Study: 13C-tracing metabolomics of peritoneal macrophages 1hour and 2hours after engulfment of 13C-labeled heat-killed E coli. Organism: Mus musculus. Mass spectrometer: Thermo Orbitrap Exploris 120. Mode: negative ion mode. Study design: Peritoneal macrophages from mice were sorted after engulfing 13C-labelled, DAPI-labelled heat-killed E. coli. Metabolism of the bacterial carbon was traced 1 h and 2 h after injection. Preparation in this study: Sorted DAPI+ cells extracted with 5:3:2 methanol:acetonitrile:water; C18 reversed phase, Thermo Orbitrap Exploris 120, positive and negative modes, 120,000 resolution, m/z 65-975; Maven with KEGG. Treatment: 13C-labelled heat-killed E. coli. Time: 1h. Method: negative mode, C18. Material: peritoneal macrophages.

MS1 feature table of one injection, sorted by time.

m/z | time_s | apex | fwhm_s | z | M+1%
160.893 | 25 | 1.8e5 | 1 | - | -
93.021 | 25 | 1.0e5 | 3 | - | -
201.026 | 25 | 9.7e4 | 8 | 1 | 8
96.970 | 25 | 8.9e4 | 9 | - | -
174.955 | 25 | 1.5e5 | 28 | - | -
80.917 | 25 | 3.9e5 | 5 | - | -
112.986 | 26 | 2.8e5 | 2 | 1 | 3
160.893 | 26 | 1.5e5 | 1 | - | -
162.893 | 26 | 2.3e5 | 5 | - | -
234.976 | 27 | 7.7e5 | 4 | - | -
78.919 | 27 | 3.7e5 | 2 | - | -
141.017 | 27 | 6.3e5 | 5 | - | -
158.893 | 27 | 8.7e4 | 4 | - | -
112.986 | 28 | 2.7e5 | 2 | - | -
120.032 | 28 | 2.6e5 | 3 | - | -
103.040 | 28 | 2.6e5 | 1 | - | -
162.893 | 28 | 2.4e5 | 1 | - | -
83.025 | 28 | 2.3e5 | 3 | - | -
96.970 | 28 | 8.6e4 | 3 | - | -
127.001 | 29 | 3.9e5 | 5 | - | -
136.892 | 29 | 1.6e5 | 4 | - | -
162.893 | 30 | 2.5e5 | 2 | - | -
235.974 | 30 | 6.2e5 | 5 | - | -
549.059 | 30 | 9.4e4 | 2 | - | -
80.917 | 30 | 4.1e5 | 4 | - | -
159.894 | 30 | 1.9e5 | 6 | - | -
216.854 | 30 | 1.9e5 | 1 | - | -
360.971 | 30 | 1.0e5 | 2 | - | -
98.025 | 30 | 8.9e4 | 2 | - | -
638.031 | 30 | 4.5e5 | 3 | - | -
579.027 | 30 | 2.7e5 | 3 | - | -
162.894 | 30 | 2.4e5 | 5 | - | -
161.894 | 30 | 1.1e5 | 6 | - | -
289.068 | 31 | 7.4e5 | 3 | - | -
695.014 | 31 | 6.9e5 | 1 | 1 | 62
368.985 | 31 | 5.4e5 | 1 | - | -
264.952 | 31 | 4.4e5 | 3 | - | -
173.009 | 31 | 4.1e5 | 2 | - | -
319.014 | 31 | 4.1e5 | 3 | 2 | 31
271.057 | 31 | 3.2e5 | 3 | - | -
